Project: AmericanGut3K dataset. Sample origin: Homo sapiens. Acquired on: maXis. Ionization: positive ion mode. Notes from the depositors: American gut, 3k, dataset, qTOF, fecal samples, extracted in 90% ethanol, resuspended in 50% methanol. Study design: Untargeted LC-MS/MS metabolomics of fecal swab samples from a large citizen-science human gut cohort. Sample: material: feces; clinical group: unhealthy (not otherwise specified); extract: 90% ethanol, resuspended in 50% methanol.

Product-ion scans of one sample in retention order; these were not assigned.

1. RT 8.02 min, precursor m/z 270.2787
270.281|1.00
172.075|0.11
213.866|0.09
97.095|0.09
163.096|0.07
184.889|0.06
230.138|0.05

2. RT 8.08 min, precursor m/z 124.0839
124.086|1.00
83.059|0.02
122.093|0.01

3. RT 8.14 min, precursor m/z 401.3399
401.345|1.00
399.265|0.16
161.101|0.12
216.159|0.12
175.114|0.11
179.185|0.11
95.084|0.11
189.128|0.10
137.095|0.09
365.316|0.09

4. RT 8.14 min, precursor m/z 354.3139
331.302|1.00
75.027|0.48
354.318|0.26
313.304|0.20
101.043|0.20
127.095|0.19
99.059|0.18
77.000|0.16
131.087|0.16
352.244|0.15

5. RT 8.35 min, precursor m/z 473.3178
473.320|1.00
361.195|0.69
417.252|0.63
249.068|0.44
362.196|0.17
305.123|0.16
471.326|0.13
418.256|0.12
98.983|0.11
172.033|0.08

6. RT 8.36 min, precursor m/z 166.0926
124.087|1.00
166.095|0.92
125.073|0.08
150.069|0.07
84.077|0.06
154.048|0.06
107.049|0.05

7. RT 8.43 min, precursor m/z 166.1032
124.085|1.00
84.044|0.09
148.084|0.06
142.966|0.06
136.088|0.06
125.076|0.05
152.950|0.04
151.003|0.04

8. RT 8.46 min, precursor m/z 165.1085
124.085|1.00
107.062|0.20
122.059|0.14
151.104|0.11
147.041|0.10
120.077|0.09
126.062|0.07

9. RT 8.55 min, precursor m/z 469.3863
469.384|1.00
466.537|0.56
467.536|0.29
286.814|0.09
328.209|0.07
379.306|0.07
467.264|0.07
386.737|0.06
165.084|0.06
281.245|0.06

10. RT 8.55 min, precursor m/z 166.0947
166.098|1.00
124.085|0.58
125.087|0.08
83.058|0.04
84.040|0.04
150.093|0.04
147.088|0.03

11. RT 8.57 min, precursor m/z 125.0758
83.059|1.00
84.048|0.36

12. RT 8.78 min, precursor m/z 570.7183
570.715|1.00
81.031|0.11
552.523|0.11
567.429|0.08
567.897|0.08
175.134|0.07
270.280|0.07
568.484|0.07
465.077|0.07
117.088|0.06

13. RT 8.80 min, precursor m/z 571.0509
571.056|1.00
165.087|0.12
569.413|0.10
117.086|0.08
428.019|0.08
567.892|0.08
105.070|0.07
215.140|0.07
483.425|0.06
535.310|0.06

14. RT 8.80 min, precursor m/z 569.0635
310.311|1.00
311.313|0.89
566.577|0.79
233.181|0.70
165.092|0.61
117.093|0.59
186.124|0.56
300.292|0.55
316.217|0.55
299.273|0.48

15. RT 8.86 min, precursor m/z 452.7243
187.036|1.00
259.200|0.25
138.056|0.23
151.011|0.23
189.038|0.23
162.119|0.23
189.091|0.22
208.036|0.20
450.389|0.18
262.903|0.16

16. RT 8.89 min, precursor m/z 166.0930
166.096|1.00
124.085|0.57
84.046|0.09
148.092|0.05
107.022|0.04
125.072|0.03
120.057|0.03
125.092|0.02

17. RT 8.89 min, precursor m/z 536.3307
282.279|1.00
477.291|0.32
309.104|0.24
478.299|0.22
100.076|0.22
421.229|0.21
283.281|0.20
533.359|0.19
281.291|0.18
533.401|0.16

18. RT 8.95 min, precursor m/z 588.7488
558.008|1.00
585.472|0.72
310.311|0.65
247.830|0.64
587.045|0.61
586.472|0.55
140.089|0.54
212.036|0.54
151.842|0.49
175.134|0.49

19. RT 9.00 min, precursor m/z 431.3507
431.355|1.00
98.984|0.89
167.069|0.49
165.091|0.38
165.055|0.21
175.076|0.18
151.072|0.15
236.140|0.12
221.122|0.12
413.339|0.12

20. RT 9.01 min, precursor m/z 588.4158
215.140|1.00
586.065|0.95
124.085|0.80
313.205|0.78
137.107|0.69
586.487|0.64
305.869|0.61
117.087|0.59
585.472|0.58
87.045|0.56

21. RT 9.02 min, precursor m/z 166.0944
166.097|1.00
124.086|0.49
84.043|0.06
123.089|0.03
150.066|0.03
148.089|0.03
120.040|0.02
125.086|0.02
83.055|0.02
125.072|0.02

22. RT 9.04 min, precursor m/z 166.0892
124.086|1.00
125.078|0.16
148.086|0.10
107.059|0.09
149.079|0.05
131.059|0.05
142.967|0.04
83.063|0.03

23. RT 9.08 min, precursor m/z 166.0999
166.097|1.00
124.086|0.64
125.086|0.10
125.070|0.04
76.045|0.03
85.037|0.03
149.068|0.03
83.060|0.02
119.086|0.02
148.085|0.02

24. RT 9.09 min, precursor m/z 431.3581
431.355|1.00
98.983|0.66
167.071|0.45
207.102|0.21
429.283|0.19
429.371|0.17
137.058|0.16
165.053|0.15
161.063|0.13
221.112|0.09

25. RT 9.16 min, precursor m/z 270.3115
270.314|1.00
145.097|0.05
231.124|0.04
201.072|0.04
184.889|0.04
102.062|0.03

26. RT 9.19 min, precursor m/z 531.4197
101.070|1.00
190.904|0.16
165.053|0.12
167.070|0.10
221.152|0.08
171.137|0.07
334.332|0.07
431.360|0.07
291.197|0.06
398.347|0.06

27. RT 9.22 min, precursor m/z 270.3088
148.083|1.00
211.057|0.89
230.139|0.80
161.110|0.77
85.101|0.66
191.064|0.63
147.011|0.57
160.959|0.57

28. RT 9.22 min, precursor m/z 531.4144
101.070|1.00
431.353|0.31
529.369|0.08
191.905|0.08
453.403|0.06
190.896|0.06
255.066|0.06
268.263|0.06
167.072|0.05
367.370|0.05

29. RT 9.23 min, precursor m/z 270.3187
113.133|1.00
227.038|0.74
233.019|0.49
230.144|0.47
184.891|0.45
212.100|0.38

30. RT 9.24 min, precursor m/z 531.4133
101.070|1.00
431.349|0.11
98.983|0.05
190.910|0.04
100.076|0.03
168.037|0.03
529.352|0.03
179.102|0.03
102.068|0.03
240.973|0.03

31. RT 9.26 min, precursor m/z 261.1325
261.130|1.00
220.130|0.14
188.069|0.13
174.105|0.08
90.975|0.07
175.087|0.07
189.071|0.06
176.046|0.06

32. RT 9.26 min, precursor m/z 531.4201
101.070|1.00
100.077|0.17
102.073|0.17
529.365|0.12
192.900|0.11
262.840|0.09
358.006|0.09
167.069|0.07
199.916|0.07
168.034|0.07

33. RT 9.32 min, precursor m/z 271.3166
271.315|1.00
189.103|0.28
149.074|0.26
85.093|0.25
232.143|0.25
254.250|0.21
106.062|0.20
175.075|0.18
186.979|0.16
227.968|0.15

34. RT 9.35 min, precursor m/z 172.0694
130.061|1.00
172.073|0.94
131.062|0.14
113.032|0.08
125.982|0.07
130.009|0.05

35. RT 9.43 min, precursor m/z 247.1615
124.086|1.00
148.087|0.18
125.089|0.12
247.161|0.10
206.127|0.07
82.063|0.07
165.111|0.06
99.069|0.05
204.201|0.04
191.064|0.04

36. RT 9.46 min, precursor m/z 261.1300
261.131|1.00
175.071|0.08
96.922|0.07
259.071|0.07
135.091|0.06
126.065|0.06
116.048|0.05

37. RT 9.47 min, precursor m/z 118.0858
118.086|1.00
117.062|0.18
118.529|0.05

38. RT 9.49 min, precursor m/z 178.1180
119.048|1.00
136.081|0.33
111.082|0.26
160.085|0.22
161.070|0.19
162.096|0.18
110.083|0.15

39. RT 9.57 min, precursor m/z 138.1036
138.103|1.00
96.076|0.07
121.079|0.05
95.060|0.04

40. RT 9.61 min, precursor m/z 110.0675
110.071|1.00
83.065|0.04

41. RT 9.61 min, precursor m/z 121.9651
82.063|1.00

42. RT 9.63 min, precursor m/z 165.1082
124.086|1.00
83.058|0.11
148.087|0.10
125.073|0.07
147.093|0.07
84.042|0.06
107.057|0.06
81.043|0.05
106.067|0.04
124.050|0.04

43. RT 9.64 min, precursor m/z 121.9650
122.097|1.00
122.072|0.72
121.072|0.38
122.059|0.31
122.005|0.25

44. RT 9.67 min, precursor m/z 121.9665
121.965|1.00
122.070|0.79
121.075|0.57
122.094|0.24

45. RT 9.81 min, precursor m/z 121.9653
121.963|1.00
107.067|0.15

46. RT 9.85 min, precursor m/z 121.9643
121.965|1.00
98.949|0.22

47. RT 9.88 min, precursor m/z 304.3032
91.053|1.00
212.234|0.73
168.034|0.61
113.138|0.49
190.021|0.49
87.979|0.48
284.292|0.48
167.994|0.44
113.053|0.40
137.099|0.40

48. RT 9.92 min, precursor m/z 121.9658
121.964|1.00
98.947|0.12

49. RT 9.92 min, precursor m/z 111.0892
111.091|1.00
110.072|0.37
111.067|0.13
110.096|0.08

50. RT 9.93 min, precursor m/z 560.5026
560.509|1.00
367.280|0.27
158.961|0.22
342.995|0.20
470.010|0.20
200.954|0.18
411.004|0.17
287.000|0.17
515.089|0.17
278.191|0.16

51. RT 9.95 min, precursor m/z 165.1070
124.086|1.00
148.086|0.16
123.089|0.10
83.060|0.07
149.094|0.05
125.070|0.05
84.043|0.04
125.085|0.04
147.085|0.03
111.083|0.03

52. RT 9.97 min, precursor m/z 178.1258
178.122|1.00
119.048|0.19
176.090|0.07
137.071|0.05
137.096|0.05
100.075|0.04
176.119|0.04

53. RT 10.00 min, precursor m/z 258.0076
90.976|1.00
147.012|0.19
190.019|0.11
126.063|0.10
209.911|0.10
104.007|0.09
189.083|0.09
213.162|0.08
107.045|0.08
105.002|0.07

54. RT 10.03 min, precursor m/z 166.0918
124.086|1.00
148.087|0.11
83.060|0.09
125.090|0.08
84.043|0.05
149.065|0.03
108.067|0.03
122.081|0.03
89.960|0.02
126.124|0.02

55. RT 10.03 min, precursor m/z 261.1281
261.132|1.00
90.975|0.16
175.062|0.10
203.067|0.09
189.090|0.08
203.118|0.08
163.084|0.07
150.064|0.07
232.061|0.07
148.084|0.06

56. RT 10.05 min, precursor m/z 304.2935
212.235|1.00
91.053|0.98
190.018|0.71
258.012|0.58
168.042|0.56
170.030|0.54
302.303|0.45
218.142|0.37
234.898|0.37
175.030|0.34

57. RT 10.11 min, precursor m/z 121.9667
121.965|1.00
122.096|0.59
122.069|0.11

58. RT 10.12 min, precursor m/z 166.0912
124.085|1.00
125.083|0.10
83.058|0.08
149.073|0.05
148.090|0.05
84.063|0.03
120.080|0.03
150.067|0.03
85.038|0.02
109.077|0.02

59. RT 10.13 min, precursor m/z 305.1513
305.156|1.00
190.021|0.17
168.032|0.13
170.029|0.13
212.240|0.11
80.948|0.10
91.053|0.10
213.239|0.10
87.976|0.08
151.010|0.06

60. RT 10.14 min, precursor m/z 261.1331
261.132|1.00
208.092|0.08
161.111|0.07
124.111|0.07
219.127|0.06
259.126|0.06
180.039|0.06
133.078|0.05
203.184|0.05
92.978|0.05

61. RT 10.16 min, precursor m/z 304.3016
304.302|1.00
190.019|0.38
168.039|0.28
212.239|0.16
170.029|0.14
258.016|0.12
91.055|0.11
189.991|0.09
147.001|0.08
138.027|0.07

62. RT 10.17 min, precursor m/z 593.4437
593.450|1.00
590.398|0.22
254.046|0.18
246.971|0.13
591.340|0.13
320.874|0.12
354.975|0.12
105.003|0.11
258.059|0.10
258.878|0.10

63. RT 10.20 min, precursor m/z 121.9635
121.965|1.00
98.947|0.07

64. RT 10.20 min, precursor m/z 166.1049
124.085|1.00
125.081|0.16
83.059|0.13
84.043|0.11
148.083|0.10
121.075|0.05
126.124|0.05
107.062|0.04
123.077|0.04
120.078|0.03

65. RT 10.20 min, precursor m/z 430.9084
226.950|1.00
158.964|0.38
429.276|0.27
90.976|0.14
428.294|0.13
363.005|0.12
428.340|0.12
222.187|0.11
147.019|0.11
166.093|0.10

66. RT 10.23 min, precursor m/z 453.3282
187.037|1.00
453.334|0.98
123.042|0.12
216.921|0.11
186.839|0.11
451.317|0.11
190.018|0.10
195.957|0.10
450.943|0.10
227.199|0.09

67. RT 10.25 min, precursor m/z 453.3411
187.036|1.00
188.041|0.22
90.977|0.13
80.944|0.11
200.077|0.10
216.915|0.10
283.090|0.09
384.971|0.08
205.046|0.08
317.129|0.08

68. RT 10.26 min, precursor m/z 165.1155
124.086|1.00
83.059|0.20
148.083|0.19
107.060|0.12
125.074|0.07
123.051|0.05
125.102|0.04
162.078|0.04
150.988|0.04
109.079|0.04

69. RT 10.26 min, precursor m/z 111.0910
111.091|1.00
97.008|0.07

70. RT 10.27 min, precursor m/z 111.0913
111.089|1.00
109.072|0.06

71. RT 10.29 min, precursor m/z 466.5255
170.031|1.00
226.952|0.88
298.972|0.71
426.999|0.65
464.420|0.61
149.030|0.53
239.147|0.52
163.002|0.50
300.000|0.50
158.971|0.49

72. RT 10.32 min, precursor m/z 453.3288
453.333|1.00
187.034|0.69
188.038|0.17
205.045|0.13
451.237|0.12
451.208|0.11
451.282|0.11
216.036|0.09
90.975|0.08
233.152|0.07

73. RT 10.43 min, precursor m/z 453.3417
187.036|1.00
147.016|0.15
188.041|0.15
437.444|0.15
370.965|0.13
451.225|0.12
166.081|0.12
248.990|0.12
120.967|0.11
233.029|0.10

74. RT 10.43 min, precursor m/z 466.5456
226.952|1.00
190.015|0.93
233.026|0.89
98.984|0.87
82.943|0.61
177.090|0.57
322.976|0.56
165.015|0.52
172.984|0.52
333.137|0.52

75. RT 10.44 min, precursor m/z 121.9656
121.965|1.00
122.098|0.18
122.068|0.11
121.945|0.05
121.078|0.05

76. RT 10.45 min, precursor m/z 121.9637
121.964|1.00
80.941|0.14

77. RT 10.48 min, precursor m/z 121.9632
121.965|1.00
122.071|0.25
122.100|0.20
121.058|0.08
